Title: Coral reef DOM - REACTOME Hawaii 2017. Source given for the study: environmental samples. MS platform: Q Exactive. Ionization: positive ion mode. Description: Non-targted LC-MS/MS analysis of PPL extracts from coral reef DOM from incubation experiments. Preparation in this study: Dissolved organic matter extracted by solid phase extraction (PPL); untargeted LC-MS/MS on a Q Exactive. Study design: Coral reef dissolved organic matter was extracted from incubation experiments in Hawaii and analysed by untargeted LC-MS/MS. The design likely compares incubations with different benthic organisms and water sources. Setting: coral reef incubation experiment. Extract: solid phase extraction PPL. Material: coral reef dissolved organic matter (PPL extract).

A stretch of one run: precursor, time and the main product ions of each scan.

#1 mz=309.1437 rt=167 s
124.0758:6 127.0324:8 176.1070:6 202.0643:6 204.1018:8 206.1176:6 218.1181:6 223.1080:7 246.1120:8 247.1431:5 249.1232:7 263.1019:7 263.1387:11 273.1229:5 291.0968:11 291.1333:42 292.1185:7 309.1443:100

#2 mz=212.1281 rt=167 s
121.0648:18 149.0598:51 151.0754:11 167.0708:11 194.1176:100 212.1260:4

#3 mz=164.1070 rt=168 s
91.0542:22 119.0491:100 121.0647:4 137.0597:26 164.1070:47

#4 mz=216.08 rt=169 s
125.0152:3 153.0102:18 155.0258:2 171.0207:16 198.0680:100 216.0788:5

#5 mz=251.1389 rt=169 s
117.0911:5 119.0493:8 140.0706:7 147.0438:7 149.0598:3 165.0546:14 178.0863:44 179.0340:5 192.1019:100 206.0812:54 215.0814:4 233.0930:10 233.1286:8 251.1393:48

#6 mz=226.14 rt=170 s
79.0544:3 91.0541:3 105.0700:10 133.0647:17 149.0598:7 151.0754:48 163.0754:16 181.0383:2 181.0499:2 181.0877:4 194.1183:10 208.1332:100 226.1433:4

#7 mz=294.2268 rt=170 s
84.0809:4 102.0914:57 160.1332:8 178.1436:3 218.1752:2 236.1860:2 276.1617:3 276.2169:6 294.2283:100

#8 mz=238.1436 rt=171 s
84.0809:22 102.0914:19 121.0647:1 133.0650:2 149.0597:3 164.1073:6 165.0545:1 174.0921:1 175.0755:9 177.1149:3 178.1213:2 193.0495:1 193.0854:1 194.1174:6 210.0620:1 220.0969:3 220.1329:4 238.1437:100

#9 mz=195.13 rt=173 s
89.0597:3 91.0542:3 92.0622:6 120.0570:18 132.0442:3 135.0441:4 136.0475:3 149.0872:11 150.0550:100 151.0755:2 164.0928:6 164.1072:3 165.0703:3 170.1073:5 177.1149:21 178.0763:4 186.1201:71 193.1009:6

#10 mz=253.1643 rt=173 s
81.0700:6 83.0493:75 85.0648:6 87.0441:78 93.0700:7 99.0440:100 101.0597:42 119.0703:35 127.0754:14 129.0909:14 137.0806:6 141.0910:10 147.1603:6 151.0754:11 159.1016:29 177.1125:19 208.1334:33 235.1079:20

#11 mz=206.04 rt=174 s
178.0499:100 188.1070:9

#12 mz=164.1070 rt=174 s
91.0542:22 119.0491:100 121.0647:4 137.0597:24 164.1071:48

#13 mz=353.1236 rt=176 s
157.0838:5 160.9880:4 197.1153:5 201.0913:3 215.1062:2 215.1255:6 237.0404:5 255.1567:21 289.1122:3 291.1326:3 293.1098:2 295.0833:5 307.0834:3 307.1251:4 317.1082:4 335.1219:8 335.1592:4 353.1251:100

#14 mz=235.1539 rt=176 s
81.0701:2 83.0493:100 85.0649:6 87.0442:7 101.0597:11 127.0755:3 129.0910:3 141.0910:13 159.1017:7 217.0992:2

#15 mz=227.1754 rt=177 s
83.0855:4 100.1119:100 209.1646:29 227.1752:36

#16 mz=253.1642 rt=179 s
75.0443:2 83.0493:100 85.0649:8 87.0441:15 89.0597:3 99.0440:10 101.0597:28 119.0702:4 127.0753:5 129.0910:5 141.0910:14 159.1017:15 177.1122:6 195.1229:3 208.1334:4 235.1552:3 253.1618:7

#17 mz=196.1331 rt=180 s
79.0544:1 84.0808:24 91.0542:1 102.0913:29 105.0698:6 107.0490:4 119.0491:9 133.0647:20 137.0596:2 151.0753:1 164.1070:23 178.1225:4 196.1331:100

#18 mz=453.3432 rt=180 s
100.1120:38 209.1648:24 227.1754:100

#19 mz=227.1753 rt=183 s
83.0856:4 100.1120:100 209.1649:33 227.1755:44

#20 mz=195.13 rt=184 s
103.0542:4 170.1070:100

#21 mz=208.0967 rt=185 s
105.0699:5 115.0753:5 133.0648:4 151.0753:14 163.0390:100 163.0748:2 179.0333:2 190.1226:3 208.0969:35

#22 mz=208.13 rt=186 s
79.0543:2 91.0543:2 105.0699:8 115.0753:3 133.0648:7 151.0754:24 163.0390:100 163.0750:3 165.0909:3 179.0337:2 190.1225:3 208.1329:27

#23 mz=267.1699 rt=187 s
75.0441:3 91.0542:4 105.0699:10 117.0910:4 133.0647:27 151.0754:55 162.0913:6 163.0753:28 164.1069:4 190.0861:4 194.1176:100 206.1178:3 208.1332:55 222.1125:94 235.1441:34 249.1264:6 249.1596:9 267.1711:38

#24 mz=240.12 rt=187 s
121.0649:2 149.0598:7 163.0388:8 163.0760:2 165.0546:10 177.0545:5 179.0702:100 181.0859:2 194.1176:3 195.0653:25 195.1210:5 196.0864:3 208.0966:3 208.1329:3 209.0809:56 222.1127:15 222.1464:3 240.1220:19

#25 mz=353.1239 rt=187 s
139.0729:2 157.0835:3 160.9879:2 178.9985:3 197.1148:11 213.1096:1 215.1255:10 237.0401:3 255.1565:28 271.1519:1 335.1169:1 353.1241:100

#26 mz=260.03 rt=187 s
168.9645:5 196.9595:23 198.9751:3 214.9701:14 242.0172:100 260.0277:7

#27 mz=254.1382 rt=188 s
151.0754:3 179.0703:100 208.1332:8 209.0809:74 254.1385:35

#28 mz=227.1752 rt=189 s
83.0857:4 100.1121:100 209.1373:2 209.1649:31 227.1756:42

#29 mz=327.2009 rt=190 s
75.0442:4 81.0700:5 83.0492:100 85.0648:6 87.0441:18 99.0440:7 101.0597:16 127.0753:13 129.0910:8 141.0910:16 143.0703:4 145.0859:5 157.0860:10 159.1016:9 175.0965:3 251.1486:4 309.1901:3 327.2009:11

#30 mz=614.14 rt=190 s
197.1145:6 215.1258:6 244.0151:14 255.1568:13 262.0264:7 353.1243:100 354.1274:3 355.1217:5

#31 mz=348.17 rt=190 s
117.0910:14 120.9954:19 139.0060:100 157.0167:12 179.0372:4 197.0478:38 215.0587:5 255.0895:8 331.1420:13

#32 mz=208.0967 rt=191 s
105.0699:3 115.0753:2 133.0647:3 149.0598:3 151.0754:10 163.0390:100 208.0969:45

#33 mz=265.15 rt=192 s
91.0542:5 119.0489:3 149.0597:2 163.0757:3 177.0546:100 192.1019:6 220.0970:96 233.1285:7 247.1111:3 247.1440:8

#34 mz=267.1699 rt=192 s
75.0442:11 105.0699:8 117.0908:7 133.0649:26 133.0864:7 151.0754:45 163.0755:24 178.0869:6 189.1026:7 190.0864:6 194.1176:100 208.1333:50 222.1129:88 235.1438:35 249.1246:15 249.1586:13 250.1067:12 267.1711:58

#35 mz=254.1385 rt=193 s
121.0648:3 177.0545:6 179.0703:100 195.0651:4 209.0809:73 222.1125:21 254.1385:37

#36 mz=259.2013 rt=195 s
83.0857:3 100.1121:71 111.0440:6 115.0753:3 117.1386:7 143.0703:2 209.1649:20 210.1489:4 227.1755:9 259.2014:100

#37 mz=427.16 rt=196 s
83.0493:5 127.0751:1 173.0783:3 197.1143:2 213.1096:4 229.0849:2 231.1208:3 271.1517:18 287.1464:3 289.1615:23 317.1019:2 327.1217:2 329.1931:42 363.1078:3 373.0909:2 373.1317:2 409.1169:3 427.1608:100

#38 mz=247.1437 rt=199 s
95.0491:13 107.0728:2 108.0808:1 124.0868:1 131.0725:1 134.0964:7 136.0757:35 160.1118:2 162.0915:2 174.0912:1 174.1278:8 184.1121:7 202.1226:26 204.1022:1 212.1070:6 229.1349:3 230.1189:1 247.1440:100

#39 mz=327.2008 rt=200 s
87.0441:3 89.0597:100 133.0859:59 177.1122:11 327.2010:8

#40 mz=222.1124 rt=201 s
79.0543:2 91.0542:3 103.0540:1 105.0698:11 133.0647:10 151.0753:33 163.0753:3 174.0912:2 177.0546:1 204.1019:4 222.1125:100

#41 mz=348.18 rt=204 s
193.1013:3 209.0961:17 211.1118:4 221.0963:6 237.0910:56 239.1067:15 249.0907:3 255.1014:4 267.1015:4 285.1117:8 303.1219:2 312.1588:21 330.1698:100 348.1781:25

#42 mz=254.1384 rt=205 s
99.0439:2 163.0391:3 177.0546:7 179.0703:100 209.0810:71 222.1121:4 236.1279:2 254.1388:38

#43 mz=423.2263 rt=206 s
112.9911:5 115.0063:3 131.0016:5 133.0172:11 149.0120:2 151.0280:5 185.0485:5 189.0431:7 191.0590:12 203.0588:13 205.0749:8 209.0695:3 229.0746:20 231.0903:21 247.0851:43 249.1009:100 405.1657:2 423.2259:63

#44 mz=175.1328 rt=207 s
75.0443:23 79.0544:14 81.0700:23 87.0805:8 97.0648:100 99.0804:12 101.0960:5 114.1278:6 115.0754:98 115.1312:20 117.0910:66 141.1637:2 175.1330:4

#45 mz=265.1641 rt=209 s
75.0443:100 83.0492:5 87.0441:13 93.0546:7 97.0648:23 99.0803:5 101.0597:8 113.0596:21 115.0753:47 117.0909:17 129.0546:32 131.0702:29 133.0858:36 149.0808:27 189.1123:7 191.1279:5 207.1227:9 265.1648:32

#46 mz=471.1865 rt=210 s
83.0492:3 181.0837:1 227.1254:1 239.1250:1 257.1363:1 279.0985:1 315.1773:3 331.1722:1 333.1880:10 355.2094:1 373.2197:25 395.1351:1 413.1437:1 453.1817:1 471.1870:100

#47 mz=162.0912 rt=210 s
91.0542:25 119.0492:100 134.0602:8 134.0962:6 137.0598:29 147.0681:9 162.0913:70

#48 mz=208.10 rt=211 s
97.0648:4 105.0699:5 115.0754:12 133.0649:4 151.0753:13 163.0390:100 163.0614:3 163.0756:2 181.0719:9 193.0959:2 208.0970:36

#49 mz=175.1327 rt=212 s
75.0443:29 79.0543:14 81.0700:26 87.0805:10 97.0648:99 99.0804:13 101.0964:3 115.0753:100 117.0909:61 160.0983:3 175.1353:2

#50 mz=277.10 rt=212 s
112.9909:9 115.0065:7 131.0015:10 133.0172:27 147.0329:4 149.0122:5 151.0279:13 185.0485:9 187.0279:4 189.0434:13 191.0591:24 203.0590:19 205.0747:13 209.0697:4 229.0748:26 231.0904:28 247.0852:51 249.1008:100

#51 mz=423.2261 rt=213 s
133.0172:17 151.0279:7 189.0435:8 191.0580:17 203.0583:13 205.0746:7 229.0728:15 231.0672:4 231.0882:23 247.0851:36 249.0744:4 249.1007:100 313.1083:4 341.1033:4 359.1173:9 405.1238:12 405.1628:10 423.2244:88

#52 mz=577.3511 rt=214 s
83.0491:2 133.0647:4 135.0804:3 151.0754:4 176.1073:5 177.1148:100 178.1225:52 179.1260:5 221.1649:64 487.2390:4 532.2939:19

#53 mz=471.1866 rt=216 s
83.0492:3 257.1367:2 275.1470:1 297.1668:1 315.1774:19 331.1721:2 333.1878:16 355.2088:1 373.2196:38 453.1783:2 471.1868:100

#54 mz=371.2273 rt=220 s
87.0441:4 89.0597:100 133.0859:59 177.1121:13 327.2018:2 371.2307:4

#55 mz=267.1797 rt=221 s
75.0443:70 91.0389:5 93.0546:14 97.0648:10 99.0805:9 101.0961:3 113.0597:5 115.0754:25 117.0910:100 133.0859:43 151.0965:8 173.1172:6 175.1329:19 191.1277:7 249.1693:2 267.1799:22

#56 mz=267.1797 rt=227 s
75.0443:100 91.0390:8 93.0545:4 97.0648:14 99.0804:15 101.0960:4 103.0754:2 113.0596:9 115.0754:33 117.0910:51 133.0859:71 151.0965:3 173.1172:10 175.1330:5 191.1278:10 209.1384:7 249.1702:2 267.1799:23

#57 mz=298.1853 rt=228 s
83.0492:9 99.0804:3 101.0597:100 107.0338:5 115.0753:8 117.0910:65 119.0703:3 131.0702:4 147.0652:18 159.1017:4 165.0759:8 175.1329:11 205.1071:12 217.1435:4 263.1489:5 281.1591:41

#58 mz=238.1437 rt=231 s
91.0541:2 103.0541:3 105.0699:2 133.0647:4 135.0804:14 163.0753:77 181.0859:18 193.0858:100 206.1175:7 238.1436:12

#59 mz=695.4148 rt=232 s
83.0493:4 127.0754:5 133.0648:6 135.0804:11 151.0756:5 173.0955:2 176.1070:5 177.1148:100 178.1226:87 221.1649:80 605.2980:2 650.3575:36

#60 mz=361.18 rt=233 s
129.0182:20 139.0035:1 157.0138:1 185.0808:9 215.1256:31 343.1256:1 361.1830:100

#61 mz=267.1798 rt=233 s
75.0443:100 91.0389:12 93.0546:2 97.0648:7 99.0804:4 113.0597:2 115.0753:21 117.0910:17 133.0859:86 135.1015:4 173.1172:4 191.1277:8 209.1383:5 267.1801:12

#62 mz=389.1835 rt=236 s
117.0910:18 120.9953:27 139.0059:100 157.0165:11 179.0372:4 197.0477:29 215.0585:2 255.0890:3

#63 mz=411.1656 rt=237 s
139.0729:2 157.0835:2 160.9878:1 178.9984:2 197.1147:9 215.1254:3 237.0400:2 255.1564:20 271.1513:3 273.1667:19 295.0814:2 313.1977:44 329.1927:1 335.1129:1 353.1240:1 393.1566:3 411.1658:100

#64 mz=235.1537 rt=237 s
83.0492:100 85.0648:6 87.0441:5 101.0597:12 127.0754:3 129.0910:3 141.0910:12 159.1016:7

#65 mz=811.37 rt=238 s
83.0491:2 117.0911:9 139.0060:13 175.1331:4 197.0478:6 231.0908:2 249.1011:7 255.0894:2 273.1004:3 313.1309:2 389.1841:28 427.1309:100

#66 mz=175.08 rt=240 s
110.0307:2 111.0384:2 112.9910:2 118.0461:1 122.0485:1 131.0016:3 131.0541:8 133.0173:1 134.0410:1 140.0589:1 145.0518:3 146.0595:4 149.0119:1 154.0569:22 155.0647:8 159.0333:1 166.0751:11 175.0804:100

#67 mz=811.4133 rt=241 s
117.0910:12 120.9954:4 139.0060:26 157.0168:4 175.1326:4 191.0591:2 197.0477:15 215.0584:3 231.0907:3 247.0854:2 249.1009:9 255.0893:7 273.0995:6 313.1307:5 389.1841:51 427.1309:100 447.3478:3

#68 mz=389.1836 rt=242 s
115.0754:3 117.0910:22 120.9954:27 139.0060:100 157.0166:10 175.1329:3 179.0373:4 197.0478:25 255.0894:3

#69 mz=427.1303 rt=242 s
83.0493:2 102.0913:5 103.0947:2 133.0172:4 173.0484:2 189.0431:2 191.0590:8 203.0587:2 212.0988:2 229.0738:4 231.0900:8 247.0851:9 249.1008:23 271.1209:2 289.1318:4 331.1435:4 409.1169:2 427.1309:100

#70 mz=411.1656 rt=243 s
139.0730:1 157.0837:1 160.9880:1 178.9985:2 197.1149:10 212.0986:1 215.1255:2 237.0401:2 255.1566:19 271.1515:3 273.1670:19 313.1979:44 329.1934:1 335.1125:1 353.1240:1 393.1577:2 411.1662:100

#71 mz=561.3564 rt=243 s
105.0699:3 115.0754:4 117.0912:3 133.0648:16 135.0803:3 151.0755:4 165.0370:14 173.0964:2 176.1072:6 178.1227:100 189.0909:2 221.1650:12 266.1207:2 324.1628:2 498.2886:6 516.2991:56

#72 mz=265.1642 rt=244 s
81.0700:4 83.0493:27 85.0649:20 87.0441:6 97.0648:3 99.0441:100 101.0597:25 111.0805:4 115.0754:6 117.0910:5 127.0754:7 131.0704:7 133.0858:3 141.0910:3 165.1106:5 171.1016:4 189.1122:25 265.1639:7

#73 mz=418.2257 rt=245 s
97.0648:2 105.0699:6 113.0597:2 115.0754:8 133.0648:13 135.0804:25 151.0754:22 165.0369:6 173.0962:3 176.1071:2 178.1227:98 189.0910:4 194.1176:100 209.1172:5 265.1432:5 400.2155:30 418.2268:6

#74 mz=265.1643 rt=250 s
81.0701:9 83.0493:39 85.0649:21 87.0441:14 99.0441:100 101.0598:41 109.0650:3 111.0806:4 115.0754:8 117.0910:13 127.0754:23 131.0703:7 141.0912:4 149.0809:11 159.1017:3 171.1018:3 189.1122:23 265.1654:11
